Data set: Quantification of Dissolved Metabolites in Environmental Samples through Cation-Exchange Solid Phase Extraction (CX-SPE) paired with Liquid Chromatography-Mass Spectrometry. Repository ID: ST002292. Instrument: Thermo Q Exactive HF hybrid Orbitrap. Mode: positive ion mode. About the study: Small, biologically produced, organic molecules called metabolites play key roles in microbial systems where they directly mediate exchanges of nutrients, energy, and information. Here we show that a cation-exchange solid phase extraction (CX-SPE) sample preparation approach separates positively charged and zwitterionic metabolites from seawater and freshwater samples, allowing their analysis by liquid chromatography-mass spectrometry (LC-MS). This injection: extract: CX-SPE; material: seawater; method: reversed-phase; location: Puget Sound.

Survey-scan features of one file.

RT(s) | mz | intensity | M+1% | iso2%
42 | 202.108 | 6.5e5 | - | -
42 | 356.883 | 5.7e5 | - | -
42 | 144.982 | 5.0e5 | - | -
42 | 123.115 | 1.6e7 | 4 | -
42 | 150.113 | 9.5e6 | 6 | -
42 | 372.191 | 8.5e6 | - | -
42 | 122.109 | 3.5e6 | - | -
42 | 116.071 | 2.1e6 | 7 | -
42 | 252.144 | 1.7e6 | 9 | -
42 | 148.097 | 1.6e6 | - | -
42 | 117.066 | 1.3e6 | - | -
42 | 178.108 | 1.3e6 | - | -
42 | 371.187 | 1.1e6 | - | -
42 | 130.047 | 1.0e6 | - | -
42 | 176.092 | 9.4e5 | - | -
42 | 275.992 | 8.7e5 | - | -
42 | 121.102 | 8.6e5 | - | -
42 | 130.086 | 8.4e5 | - | -
42 | 99.056 | 8.3e5 | - | -
42 | 208.118 | 6.7e5 | - | -
42 | 203.103 | 6.4e5 | - | -
42 | 175.071 | 6.0e5 | - | -
42 | 113.035 | 5.6e5 | - | -
42 | 173.092 | 5.1e5 | - | -
42 | 111.056 | 5.0e5 | - | -
42 | 135.048 | 1.8e7 | 5 | 4
42 | 236.149 | 1.7e6 | 13 | -
42 | 225.030 | 7.5e5 | 11 | -
42 | 160.097 | 6.8e5 | - | -
42 | 93.022 | 6.4e5 | - | -
42 | 166.108 | 5.2e5 | - | -
43 | 124.100 | 1.2e8 | 0 | -
43 | 118.087 | 6.1e7 | 5 | -
43 | 132.102 | 2.9e7 | 6 | -
43 | 162.113 | 3.5e6 | 8 | -
43 | 184.003 | 2.9e6 | 5 | -
43 | 123.097 | 2.7e6 | - | -
43 | 164.128 | 6.2e5 | - | -
43 | 337.153 | 4.9e5 | - | -
43 | 215.090 | 5.5e5 | - | -
43 | 218.114 | 5.3e5 | - | -
43 | 232.028 | 4.9e5 | - | -
43 | 100.076 | 2.0e6 | - | -
43 | 353.056 | 1.9e6 | 12 | -
43 | 185.944 | 9.6e5 | - | -
43 | 115.087 | 9.3e5 | - | -
43 | 142.977 | 7.8e5 | - | -
43 | 143.082 | 6.8e5 | - | -
44 | 102.092 | 2.4e6 | - | -
44 | 199.169 | 1.4e6 | - | -
44 | 274.122 | 8.0e5 | 19 | 23
44 | 193.155 | 6.0e5 | - | -
44 | 256.080 | 1.8e6 | - | -
44 | 179.074 | 9.9e5 | - | -
44 | 261.981 | 5.5e5 | - | -
44 | 136.022 | 5.2e5 | - | -
44 | 117.049 | 1.0e7 | 2 | 2
44 | 304.104 | 1.4e6 | - | -
44 | 160.987 | 1.1e6 | - | -
44 | 176.128 | 8.5e5 | - | -
44 | 112.051 | 7.5e5 | - | -
45 | 126.137 | 1.2e7 | 6 | -
45 | 125.130 | 8.6e5 | - | -
45 | 298.091 | 6.6e5 | - | -
45 | 114.092 | 6.2e5 | - | -
45 | 361.016 | 1.5e6 | 8 | -
45 | 183.016 | 8.9e5 | - | -
45 | 188.092 | 1.6e6 | 9 | -
45 | 139.143 | 1.5e6 | - | -
45 | 127.050 | 9.5e5 | - | -
45 | 131.082 | 6.8e5 | - | -
45 | 216.142 | 5.6e5 | - | -
46 | 146.081 | 7.0e5 | - | -
46 | 272.022 | 6.0e5 | - | -
46 | 264.167 | 4.9e5 | - | -
46 | 181.011 | 2.3e8 | 0 | -
46 | 180.008 | 3.9e6 | - | -
46 | 146.118 | 7.7e5 | - | -
46 | 204.033 | 6.9e5 | - | -
46 | 182.015 | 7.6e6 | - | -
46 | 321.078 | 3.7e6 | 30 | -
46 | 143.083 | 2.2e6 | - | -
46 | 138.974 | 2.0e6 | - | -
46 | 202.994 | 1.3e6 | - | -
46 | 113.071 | 8.6e5 | - | -
46 | 158.003 | 7.8e5 | - | -
47 | 167.013 | 3.2e6 | - | -
47 | 102.034 | 3.0e6 | - | -
47 | 154.990 | 2.0e6 | 5 | 7
47 | 110.020 | 1.8e6 | - | -
47 | 127.073 | 1.7e6 | - | -
47 | 120.024 | 1.1e6 | - | -
47 | 143.040 | 1.1e6 | - | -
47 | 126.972 | 7.0e5 | - | -
47 | 145.035 | 6.6e5 | - | -
47 | 130.008 | 5.9e5 | - | -
47 | 189.124 | 5.2e5 | - | -
47 | 136.994 | 2.4e6 | - | -
47 | 139.018 | 9.9e5 | - | -
47 | 146.081 | 7.5e5 | - | -
47 | 267.139 | 6.0e5 | - | -
47 | 193.989 | 6.0e5 | - | -
47 | 118.123 | 5.8e5 | - | -
48 | 201.033 | 5.7e5 | - | -
48 | 111.040 | 5.4e5 | - | -
48 | 141.047 | 1.7e6 | 8 | -
48 | 375.038 | 1.2e6 | 13 | -
49 | 353.056 | 5.1e7 | 11 | 1
49 | 237.032 | 2.0e6 | - | -
49 | 352.059 | 1.4e6 | - | -
49 | 225.524 | 1.0e6 | 14 | -
49 | 97.040 | 9.8e5 | - | -
49 | 432.029 | 5.3e5 | 12 | -
49 | 705.104 | 6.1e5 | 23 | -
49 | 124.040 | 2.2e6 | - | -
49 | 216.518 | 1.1e6 | 15 | -
50 | 96.045 | 3.1e6 | 5 | -
50 | 155.082 | 1.4e6 | 8 | -
50 | 158.961 | 9.3e5 | - | -
51 | 188.062 | 8.0e5 | - | -
51 | 218.975 | 5.9e5 | - | -
51 | 140.068 | 5.2e5 | - | -
51 | 111.056 | 5.1e5 | - | -
52 | 283.150 | 5.6e5 | 17 | -
53 | 141.074 | 2.0e8 | 7 | 2
53 | 142.080 | 6.2e7 | 8 | 1
53 | 281.140 | 9.3e6 | - | -
53 | 138.055 | 5.7e6 | 6 | -
53 | 282.147 | 5.3e6 | 13 | 2
53 | 97.084 | 4.1e6 | 5 | 2
53 | 163.056 | 2.1e6 | - | -
53 | 98.091 | 1.6e6 | 7 | -
53 | 140.068 | 8.0e5 | - | -
53 | 159.969 | 7.2e5 | - | -
53 | 164.062 | 6.2e5 | - | -
53 | 99.056 | 2.6e6 | 4 | -
53 | 295.006 | 9.7e5 | - | -
53 | 271.990 | 5.2e5 | - | -
54 | 133.099 | 4.8e6 | 6 | -
54 | 146.093 | 1.9e6 | - | -
54 | 134.118 | 8.8e5 | - | -
54 | 116.071 | 4.7e7 | 5 | -
54 | 153.074 | 2.4e7 | 6 | 3
54 | 171.084 | 2.2e7 | 5 | 1
54 | 230.048 | 7.6e6 | 8 | 4
54 | 95.050 | 5.5e6 | 6 | 71
54 | 132.102 | 5.5e6 | 6 | 5
54 | 160.133 | 3.8e6 | 7 | -
54 | 98.061 | 2.1e6 | - | -
54 | 154.077 | 2.0e6 | - | -
54 | 172.088 | 1.7e6 | 14 | -
54 | 195.027 | 1.2e6 | - | -
54 | 120.056 | 5.6e5 | - | -
54 | 99.068 | 5.5e5 | - | -
54 | 157.097 | 5.0e5 | - | -
54 | 124.040 | 1.4e7 | 5 | -
54 | 166.086 | 4.5e6 | 10 | -
54 | 94.066 | 1.3e6 | - | -
54 | 216.033 | 1.1e6 | - | -
54 | 127.087 | 6.1e5 | - | -
54 | 194.118 | 5.6e5 | - | -
54 | 138.091 | 5.5e5 | - | -
54 | 156.102 | 5.2e5 | - | -
54 | 219.134 | 5.1e5 | - | -
54 | 96.045 | 7.2e7 | 5 | -
54 | 117.041 | 1.6e7 | 6 | 1
54 | 117.103 | 4.5e6 | 6 | -
54 | 110.060 | 1.9e6 | 6 | -
54 | 158.154 | 1.0e6 | - | -
54 | 158.081 | 9.6e5 | - | -
54 | 172.097 | 5.7e5 | - | -
54 | 196.097 | 5.3e5 | - | -
54 | 141.066 | 5.3e5 | - | -
54 | 130.050 | 5.0e5 | - | -
55 | 202.017 | 2.7e7 | 6 | 4
55 | 139.050 | 3.0e6 | 6 | 13
55 | 224.128 | 1.2e6 | 15 | -
55 | 104.043 | 1.0e6 | - | -
55 | 105.049 | 8.0e5 | - | -
55 | 482.001 | 7.7e5 | - | -
55 | 563.026 | 6.5e5 | - | -
55 | 160.097 | 5.9e5 | - | -
55 | 243.044 | 5.0e5 | - | -
55 | 116.035 | 1.6e7 | - | -
55 | 202.180 | 5.5e6 | 10 | -
55 | 136.062 | 2.3e6 | - | -
55 | 322.017 | 1.9e6 | 11 | -
55 | 403.043 | 1.7e6 | 13 | -
55 | 233.150 | 9.0e5 | - | -
55 | 283.058 | 8.9e5 | - | -
55 | 363.044 | 8.7e5 | 15 | -
55 | 147.055 | 8.2e5 | - | -
55 | 337.990 | 7.9e5 | - | -
55 | 484.068 | 7.5e5 | - | -
55 | 179.017 | 5.8e5 | - | -
55 | 174.113 | 1.1e6 | - | -
55 | 140.034 | 1.0e6 | - | -
55 | 122.033 | 9.8e5 | - | -
55 | 98.024 | 7.1e5 | - | -
55 | 128.030 | 5.8e5 | - | -
55 | 260.161 | 5.7e5 | - | -
55 | 133.541 | 5.5e5 | - | -
56 | 155.054 | 1.8e7 | 4 | -
56 | 151.097 | 3.6e6 | 5 | -
56 | 152.071 | 2.9e6 | - | -
56 | 114.055 | 1.7e6 | - | -
56 | 196.155 | 1.6e6 | 10 | -
56 | 152.057 | 1.5e6 | - | -
56 | 168.123 | 9.4e5 | - | -
56 | 132.066 | 5.9e5 | - | -
56 | 173.079 | 2.3e6 | 6 | -
56 | 99.045 | 7.9e5 | - | -
56 | 125.071 | 7.5e5 | - | -
56 | 128.071 | 5.8e5 | - | -
57 | 130.086 | 4.8e6 | 6 | -
57 | 111.056 | 5.0e5 | - | -
57 | 138.091 | 1.8e6 | 8 | -
57 | 225.033 | 1.1e6 | 9 | -
57 | 123.056 | 7.4e5 | - | -
58 | 151.035 | 5.3e5 | - | -
58 | 102.971 | 6.7e5 | - | -
59 | 125.987 | 5.5e6 | 3 | -
59 | 113.964 | 3.1e6 | 2 | 2
59 | 176.554 | 1.2e6 | - | -
59 | 203.139 | 1.1e6 | 10 | -
59 | 182.081 | 9.5e5 | 11 | -
59 | 131.974 | 9.5e5 | - | -
59 | 180.102 | 2.7e6 | 9 | -
59 | 218.975 | 6.1e5 | - | -
60 | 143.997 | 3.3e6 | - | -
60 | 110.060 | 2.5e6 | 6 | -
60 | 182.985 | 1.3e6 | - | -
60 | 90.526 | 1.3e6 | - | -
60 | 124.076 | 9.2e5 | 7 | -
61 | 228.033 | 6.0e5 | - | -
62 | 121.040 | 4.5e6 | 6 | -
62 | 139.050 | 2.9e6 | 6 | -
62 | 341.012 | 2.1e6 | 11 | 5
62 | 323.001 | 5.8e6 | 11 | 5
62 | 500.995 | 1.5e6 | 18 | 10
62 | 299.985 | 8.8e5 | 10 | -
62 | 317.996 | 6.6e5 | 9 | -
62 | 101.060 | 5.7e5 | - | -
62 | 364.028 | 3.4e6 | 13 | 5
62 | 338.974 | 1.5e6 | 11 | 8
62 | 369.007 | 5.8e5 | 15 | -
62 | 144.102 | 5.0e5 | - | -
62 | 273.089 | 1.2e7 | 11 | -
62 | 141.047 | 1.2e6 | 6 | -
62 | 172.097 | 5.4e5 | - | -
64 | 152.071 | 2.3e6 | - | -
64 | 195.123 | 5.6e6 | 8 | -
64 | 217.105 | 2.5e6 | 8 | -
64 | 240.181 | 2.2e6 | 8 | -
64 | 137.046 | 2.5e6 | 5 | -
64 | 132.102 | 8.4e5 | - | -
64 | 412.043 | 5.4e5 | 13 | -
65 | 131.075 | 6.1e7 | 6 | -
65 | 135.047 | 2.5e6 | - | -
65 | 146.555 | 2.3e6 | - | -
65 | 256.055 | 1.1e6 | 10 | -
65 | 114.092 | 9.8e5 | - | -
65 | 123.539 | 9.0e5 | - | -
65 | 228.060 | 8.9e5 | - | -
65 | 191.075 | 8.5e5 | 13 | -
65 | 126.042 | 7.3e5 | - | -
65 | 179.567 | 6.1e5 | - | -
65 | 233.039 | 6.0e5 | - | -
65 | 113.065 | 5.2e5 | - | -
65 | 128.071 | 1.5e6 | 6 | 53
65 | 157.084 | 1.0e6 | 7 | -
66 | 111.044 | 7.0e5 | - | -
66 | 146.081 | 6.8e5 | - | -
67 | 174.137 | 5.0e6 | 8 | -
67 | 128.131 | 2.8e6 | 7 | -
67 | 127.125 | 5.8e5 | - | -
67 | 173.130 | 5.2e5 | - | -
68 | 166.086 | 3.7e6 | 9 | -
68 | 112.040 | 6.0e5 | - | -
68 | 120.081 | 2.6e6 | 8 | -
68 | 307.006 | 8.1e5 | 11 | -
69 | 144.102 | 1.3e6 | 7 | -
69 | 96.045 | 4.4e6 | 5 | -
71 | 124.076 | 6.2e5 | 7 | -
72 | 97.029 | 5.5e5 | - | -
73 | 135.102 | 5.6e6 | 6 | -
73 | 157.084 | 2.0e6 | 6 | -
73 | 180.160 | 9.0e5 | 7 | -
75 | 230.048 | 4.9e5 | 12 | -
76 | 149.023 | 1.1e6 | 7 | -
76 | 138.091 | 7.8e5 | 7 | -
77 | 197.100 | 7.7e5 | 12 | -
77 | 139.050 | 8.8e5 | 5 | -
78 | 140.034 | 5.7e5 | - | -
78 | 194.118 | 8.0e6 | 11 | -
78 | 183.099 | 1.9e6 | 9 | -
78 | 125.096 | 1.9e6 | 8 | -
78 | 98.061 | 1.4e6 | 4 | -
78 | 143.107 | 5.6e6 | 8 | -
78 | 107.086 | 6.8e5 | 8 | -
79 | 239.149 | 4.4e6 | 10 | -
79 | 256.176 | 1.5e6 | 11 | -
79 | 284.207 | 2.1e6 | 12 | -
79 | 261.131 | 1.9e6 | 9 | -
80 | 100.076 | 1.5e7 | 5 | -
80 | 102.092 | 1.8e6 | 4 | -
80 | 115.076 | 1.9e6 | 5 | -
80 | 111.044 | 1.3e6 | 5 | -
82 | 321.022 | 3.7e6 | 12 | 4
82 | 336.994 | 1.2e6 | 13 | 6
82 | 497.037 | 1.0e6 | 17 | 8
82 | 184.133 | 5.5e5 | 10 | -
82 | 362.048 | 2.0e6 | 15 | 5
82 | 339.033 | 1.1e6 | 12 | 5
82 | 116.017 | 7.8e5 | - | -
82 | 298.006 | 5.7e5 | 9 | -
83 | 126.092 | 6.9e5 | 9 | -
84 | 113.060 | 5.5e5 | - | -
85 | 197.941 | 2.1e6 | 3 | -
85 | 230.048 | 8.2e5 | 8 | 4
86 | 117.103 | 4.3e6 | 6 | -
88 | 102.092 | 1.7e6 | 4 | -
94 | 171.099 | 2.2e6 | 8 | -
94 | 194.175 | 1.2e6 | 9 | -
94 | 149.117 | 1.6e6 | 7 | -
95 | 172.133 | 5.6e5 | 11 | -
98 | 114.092 | 3.4e7 | 0 | -
98 | 115.095 | 2.3e6 | 2 | -
98 | 110.060 | 5.3e5 | - | -
98 | 300.202 | 3.1e6 | 13 | -
98 | 283.175 | 1.8e6 | 12 | -
98 | 328.233 | 1.0e6 | 14 | -
99 | 305.157 | 1.7e6 | 12 | -
101 | 264.069 | 1.9e6 | 12 | 4
101 | 302.196 | 7.7e5 | 15 | -
101 | 111.044 | 5.0e5 | 7 | -
102 | 102.092 | 1.7e6 | 5 | -
102 | 112.076 | 1.2e6 | - | -
103 | 120.024 | 7.8e5 | - | -
106 | 215.125 | 7.9e5 | 9 | -
109 | 138.055 | 8.9e5 | 7 | -
109 | 129.091 | 6.7e5 | 9 | -
109 | 111.081 | 5.3e5 | 7 | -
112 | 112.076 | 5.1e5 | 8 | -
115 | 140.107 | 2.1e6 | 8 | -
118 | 159.113 | 5.9e5 | 6 | -
121 | 151.092 | 1.2e6 | - | -
122 | 169.102 | 3.2e6 | 14 | 1
122 | 151.092 | 2.8e6 | 14 | 2
122 | 149.024 | 1.3e6 | 9 | -
122 | 191.084 | 6.7e5 | 15 | -
122 | 150.085 | 1.1e6 | - | -
122 | 168.096 | 9.3e5 | - | -
124 | 259.148 | 1.1e6 | - | -
126 | 344.228 | 2.6e6 | 14 | 2
126 | 327.202 | 6.3e5 | 13 | -
126 | 122.060 | 5.5e6 | 7 | -
126 | 372.260 | 5.8e5 | 14 | -
127 | 349.184 | 1.3e6 | 13 | -
133 | 227.176 | 1.3e6 | 12 | -
138 | 98.513 | 1.3e6 | - | -
141 | 116.107 | 2.2e6 | 6 | -
144 | 124.076 | 7.1e5 | 7 | -
145 | 158.003 | 8.3e5 | - | -
153 | 125.060 | 6.9e5 | 6 | -
158 | 126.092 | 7.0e5 | 7 | -
167 | 388.255 | 1.4e6 | 16 | 3
168 | 393.210 | 6.5e5 | 16 | -
175 | 128.107 | 1.0e6 | - | -
176 | 209.194 | 1.1e6 | 5 | -
177 | 163.133 | 5.3e7 | 9 | 1
177 | 142.070 | 1.1e6 | - | -
177 | 130.562 | 1.0e6 | - | -
177 | 185.115 | 2.1e7 | 8 | 1
177 | 208.191 | 9.8e6 | - | -
177 | 180.160 | 6.3e6 | 9 | 1
177 | 107.071 | 6.2e6 | 4 | 1
177 | 247.086 | 1.1e6 | 10 | -
182 | 196.091 | 7.5e5 | - | -
182 | 236.072 | 6.0e5 | - | -
183 | 150.085 | 6.7e5 | - | -
184 | 259.148 | 9.1e5 | - | -
194 | 123.044 | 2.0e6 | 7 | -
195 | 130.123 | 8.8e5 | 7 | -
198 | 138.092 | 8.4e5 | - | -
201 | 135.097 | 6.7e5 | 9 | -
205 | 300.069 | 2.1e6 | 16 | 4
205 | 142.123 | 9.2e5 | 8 | -
214 | 300.069 | 5.1e7 | 17 | 5
214 | 322.051 | 2.4e6 | 16 | 4
217 | 179.064 | 7.7e5 | 9 | 5
217 | 145.076 | 8.6e5 | - | -
217 | 432.281 | 1.1e6 | 19 | 3
222 | 173.081 | 5.5e5 | - | -
223 | 217.107 | 3.5e6 | 9 | 1
223 | 262.165 | 1.1e6 | 13 | -
223 | 239.089 | 1.1e6 | 9 | -
223 | 234.134 | 8.3e5 | 10 | -
227 | 139.075 | 5.9e6 | 8 | -
232 | 300.069 | 6.1e6 | 17 | 4
